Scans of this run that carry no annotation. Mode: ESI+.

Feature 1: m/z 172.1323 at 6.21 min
158.110 ... 64 | 158.014 ... 162
158.002 ... 1000 | 157.056 ... 72
156.971 ... 66 | 152.081 ... 72
150.965 ... 75

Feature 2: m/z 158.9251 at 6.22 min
157.085 ... 1000

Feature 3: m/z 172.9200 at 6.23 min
159.104 ... 65 | 159.009 ... 168
158.003 ... 1000 | 155.087 ... 60
154.988 ... 65 | 152.964 ... 62

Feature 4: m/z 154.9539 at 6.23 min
155.157 ... 116 | 155.141 ... 146
155.125 ... 279 | 155.108 ... 159
155.090 ... 266 | 155.070 ... 326
154.990 ... 1000 | 154.100 ... 77
154.069 ... 86 | 153.987 ... 107

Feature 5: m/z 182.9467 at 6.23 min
168.143 ... 552 | 151.071 ... 1000

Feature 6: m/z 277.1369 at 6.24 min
236.938 ... 54 | 236.172 ... 194
235.169 ... 1000 | 208.165 ... 58
208.156 ... 198 | 195.912 ... 185

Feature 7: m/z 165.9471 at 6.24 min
155.974 ... 1000

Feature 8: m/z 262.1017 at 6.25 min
238.238 ... 263 | 234.088 ... 328
225.065 ... 289 | 224.006 ... 263
223.912 ... 755 | 223.903 ... 564
223.075 ... 402 | 211.931 ... 257
184.027 ... 1000 | 165.899 ... 263

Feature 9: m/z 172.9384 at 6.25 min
170.805 ... 44 | 158.872 ... 69
158.003 ... 1000 | 157.102 ... 46
155.975 ... 81

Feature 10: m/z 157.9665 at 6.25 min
158.189 ... 11 | 158.153 ... 426
158.096 ... 1000 | 158.057 ... 8
158.003 ... 307 | 157.102 ... 32
157.093 ... 30 | 157.077 ... 21
157.070 ... 9 | 157.057 ... 14

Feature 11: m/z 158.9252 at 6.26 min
155.989 ... 1000

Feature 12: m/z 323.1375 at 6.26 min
286.109 ... 104 | 285.164 ... 185
285.099 ... 1000 | 285.053 ... 212
284.059 ... 632 | 244.888 ... 135
243.895 ... 179 | 243.877 ... 139
241.887 ... 243 | 241.878 ... 179

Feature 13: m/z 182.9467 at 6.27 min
179.984 ... 371 | 170.103 ... 357
169.096 ... 357 | 167.017 ... 657
166.067 ... 543 | 161.071 ... 869
161.065 ... 357 | 156.088 ... 586
151.077 ... 1000 | 149.966 ... 400

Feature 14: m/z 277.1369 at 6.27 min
277.135 ... 106 | 239.155 ... 97
238.987 ... 112 | 238.972 ... 304
236.943 ... 122 | 235.172 ... 709
201.047 ... 287 | 195.912 ... 1000
194.950 ... 98 | 163.145 ... 129

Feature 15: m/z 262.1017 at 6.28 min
234.086 ... 221 | 234.076 ... 149
233.149 ... 225 | 225.051 ... 171
223.908 ... 504 | 221.905 ... 140
221.162 ... 228 | 202.932 ... 255
184.031 ... 1000 | 180.031 ... 136

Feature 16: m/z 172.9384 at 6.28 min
159.105 ... 127 | 159.008 ... 109
158.001 ... 1000 | 157.108 ... 258
153.065 ... 163

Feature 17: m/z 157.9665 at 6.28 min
150.970 ... 1000

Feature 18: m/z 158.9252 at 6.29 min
155.146 ... 1000

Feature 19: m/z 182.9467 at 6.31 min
174.159 ... 526 | 169.105 ... 474
168.094 ... 1000 | 168.020 ... 439
166.874 ... 526 | 162.028 ... 439
157.088 ... 789 | 153.083 ... 526

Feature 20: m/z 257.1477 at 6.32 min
239.186 ... 453 | 217.168 ... 298
217.011 ... 537 | 208.162 ... 1000
208.151 ... 636 | 199.141 ... 357
190.168 ... 564 | 174.134 ... 304
173.134 ... 598 | 169.160 ... 503

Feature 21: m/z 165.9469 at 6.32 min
155.972 ... 1000

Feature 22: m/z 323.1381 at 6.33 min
285.168 ... 226 | 285.117 ... 125
285.098 ... 1000 | 284.065 ... 110
284.052 ... 159 | 243.883 ... 293
243.875 ... 119 | 241.888 ... 310
241.877 ... 168 | 213.892 ... 112

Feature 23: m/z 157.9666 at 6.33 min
158.152 ... 327 | 158.096 ... 1000
158.002 ... 433 | 157.937 ... 7
157.142 ... 8 | 157.102 ... 81
157.093 ... 30 | 157.083 ... 40
157.075 ... 13 | 157.006 ... 8

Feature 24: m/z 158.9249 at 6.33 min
159.157 ... 89 | 159.119 ... 122
159.106 ... 68 | 159.092 ... 97
159.000 ... 47 | 158.961 ... 42
158.153 ... 471 | 158.119 ... 22
158.096 ... 1000 | 158.003 ... 425

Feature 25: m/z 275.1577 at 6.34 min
256.260 ... 134 | 235.173 ... 284
235.162 ... 149 | 234.913 ... 82
221.081 ... 94 | 218.922 ... 86
201.049 ... 125 | 195.912 ... 1000
194.948 ... 107 | 177.123 ... 90

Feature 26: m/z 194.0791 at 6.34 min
156.983 ... 90 | 156.971 ... 205
155.974 ... 1000 | 154.989 ... 560
154.968 ... 900 | 153.957 ... 303
153.040 ... 106 | 153.009 ... 144
152.976 ... 94 | 151.981 ... 407

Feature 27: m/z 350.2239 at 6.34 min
350.229 ... 682 | 303.852 ... 1000
295.198 ... 577 | 279.161 ... 541
271.814 ... 937 | 271.804 ... 610
270.885 ... 506 | 267.134 ... 506
229.890 ... 577 | 175.134 ... 635

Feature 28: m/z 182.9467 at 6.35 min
168.000 ... 1000 | 166.051 ... 926
162.078 ... 889 | 158.054 ... 926

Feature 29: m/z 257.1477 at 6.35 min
257.146 ... 216 | 240.265 ... 241
219.059 ... 345 | 219.024 ... 245
217.003 ... 1000 | 216.043 ... 237
208.947 ... 169 | 197.106 ... 230
174.903 ... 252 | 155.008 ... 198

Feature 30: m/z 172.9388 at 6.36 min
161.091 ... 65 | 159.884 ... 73
159.103 ... 103 | 158.007 ... 1000
157.108 ... 79 | 151.964 ... 49

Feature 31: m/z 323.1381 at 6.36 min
285.174 ... 164 | 285.165 ... 307
285.103 ... 1000 | 284.108 ... 277
284.044 ... 149 | 282.994 ... 164
244.876 ... 180 | 243.887 ... 775
242.077 ... 171 | 241.883 ... 303

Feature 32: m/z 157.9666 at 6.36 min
158.152 ... 435 | 158.123 ... 11
158.096 ... 1000 | 158.003 ... 442
157.108 ... 36 | 157.100 ... 60
157.084 ... 57 | 157.063 ... 29

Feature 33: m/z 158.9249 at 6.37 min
159.116 ... 16 | 159.110 ... 60
159.098 ... 64 | 159.075 ... 24
158.958 ... 21 | 158.186 ... 16
158.154 ... 393 | 158.096 ... 1000
158.002 ... 443 | 157.980 ... 34

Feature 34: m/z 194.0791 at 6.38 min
178.993 ... 103 | 156.966 ... 91
156.958 ... 73 | 155.972 ... 1000
154.988 ... 490 | 154.966 ... 535
153.958 ... 222 | 152.984 ... 86
152.962 ... 196 | 151.980 ... 612

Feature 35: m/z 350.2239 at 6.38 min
336.259 ... 597 | 311.140 ... 1000
308.133 ... 778 | 304.103 ... 690
276.122 ... 586 | 268.934 ... 931
264.947 ... 540 | 262.884 ... 574
235.088 ... 586 | 183.183 ... 700

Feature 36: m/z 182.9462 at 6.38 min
170.157 ... 659 | 167.074 ... 634
165.086 ... 1000 | 162.032 ... 537
159.110 ... 561

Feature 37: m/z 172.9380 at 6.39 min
160.074 ... 59 | 158.958 ... 59
158.099 ... 65 | 158.001 ... 1000
154.105 ... 68

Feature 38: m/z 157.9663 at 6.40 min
153.065 ... 1000

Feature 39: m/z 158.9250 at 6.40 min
155.098 ... 1000

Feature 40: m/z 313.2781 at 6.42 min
298.208 ... 74 | 284.212 ... 96
269.267 ... 164 | 268.266 ... 1000
257.067 ... 87 | 256.896 ... 86
254.902 ... 105 | 231.872 ... 173
230.858 ... 75 | 226.252 ... 156

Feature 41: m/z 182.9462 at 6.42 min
168.076 ... 333 | 167.074 ... 345
167.037 ... 333 | 166.068 ... 369
159.971 ... 417 | 155.083 ... 369
154.107 ... 1000

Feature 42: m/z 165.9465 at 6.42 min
155.975 ... 1000

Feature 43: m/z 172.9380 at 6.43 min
159.112 ... 76 | 159.099 ... 97
158.001 ... 1000 | 157.050 ... 72
155.105 ... 201 | 155.078 ... 89

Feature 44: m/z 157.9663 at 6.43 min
156.085 ... 1000

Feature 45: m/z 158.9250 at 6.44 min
157.089 ... 1000 | 155.094 ... 296

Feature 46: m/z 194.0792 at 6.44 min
156.979 ... 127 | 156.967 ... 103
155.971 ... 1000 | 154.991 ... 508
154.964 ... 711 | 153.981 ... 159
153.959 ... 219 | 153.010 ... 191
152.983 ... 119 | 151.978 ... 609

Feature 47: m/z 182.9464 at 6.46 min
178.988 ... 419 | 168.136 ... 387
167.011 ... 1000 | 158.968 ... 435
156.057 ... 532 | 154.958 ... 387
153.971 ... 661 | 150.089 ... 435

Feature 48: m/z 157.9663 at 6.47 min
155.139 ... 1000

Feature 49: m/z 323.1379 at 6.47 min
285.166 ... 238 | 285.111 ... 639
285.099 ... 587 | 243.890 ... 287
243.875 ... 209 | 241.883 ... 532
233.194 ... 1000 | 233.182 ... 317
215.179 ... 831 | 215.169 ... 190

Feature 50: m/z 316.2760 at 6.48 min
279.108 ... 723 | 277.069 ... 395
238.141 ... 405 | 237.899 ... 1000
237.874 ... 540 | 234.861 ... 636
226.215 ... 453 | 213.836 ... 453
213.129 ... 665 | 199.142 ... 405

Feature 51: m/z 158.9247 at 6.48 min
159.160 ... 22 | 159.149 ... 44
159.115 ... 302 | 159.099 ... 74
159.087 ... 18 | 159.009 ... 47
158.155 ... 377 | 158.147 ... 123
158.096 ... 1000 | 158.003 ... 425

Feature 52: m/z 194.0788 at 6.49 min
156.966 ... 147 | 155.973 ... 1000
154.994 ... 379 | 154.986 ... 235
154.966 ... 865 | 153.993 ... 138
153.963 ... 281 | 153.953 ... 331
153.034 ... 133 | 151.979 ... 612

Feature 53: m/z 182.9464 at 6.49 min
179.028 ... 603 | 165.988 ... 483
157.988 ... 1000 | 155.084 ... 483
151.991 ... 414 | 151.072 ... 414

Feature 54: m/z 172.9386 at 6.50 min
160.091 ... 80 | 159.117 ... 51
159.102 ... 51 | 158.999 ... 48
158.098 ... 75 | 158.004 ... 1000
157.975 ... 115 | 155.082 ... 51
154.113 ... 48

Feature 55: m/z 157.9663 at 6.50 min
158.154 ... 394 | 158.102 ... 288
158.095 ... 1000 | 158.003 ... 403
157.905 ... 12 | 157.105 ... 59
157.087 ... 55 | 157.077 ... 30
157.003 ... 12 | 156.994 ... 11

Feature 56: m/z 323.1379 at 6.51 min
286.105 ... 191 | 285.169 ... 202
285.102 ... 1000 | 285.088 ... 177
251.205 ... 168 | 243.886 ... 706
241.887 ... 493 | 233.197 ... 231
233.187 ... 234 | 215.175 ... 405

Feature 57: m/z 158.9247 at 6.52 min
155.071 ... 1000

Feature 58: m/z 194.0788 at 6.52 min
156.975 ... 92 | 155.975 ... 1000
155.962 ... 138 | 154.990 ... 337
154.973 ... 330 | 154.965 ... 448
153.979 ... 118 | 153.962 ... 182
153.953 ... 230 | 151.978 ... 381

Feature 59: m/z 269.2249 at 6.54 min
269.268 ... 194 | 268.265 ... 1000

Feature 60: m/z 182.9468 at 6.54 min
166.167 ... 539 | 165.092 ... 369
165.053 ... 1000 | 156.981 ... 508
155.085 ... 385 | 153.993 ... 508

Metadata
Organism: Zostera marina
Study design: Eelgrass (Zostera marina) leaf surface and whole tissue metabolites were compared across extraction methods by LC-MS/MS to understand chemical defence against epiphytic yeasts. Surface extracts were obtained by C18 adsorption or isopropanol dipping, and whole leaf extracts by methanol extraction before and after surface removal.
Preparation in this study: Extracts dissolved in MeOH:water 1:1 at 1 mg/mL, 1 uL injected on Acquity UPLC HSS T3 C18 column, water/acetonitrile formic acid gradient, Xevo G2-XS QTOF, DDA MS/MS.
Extract: surface-free whole leaf, methanol ASE
Method: UPLC-QTOF DDA MS/MS, 1 uL injection
Material: leaf
Data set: Zostera 171106 CDWpeak 150-1200mz
Keywords: seagrass
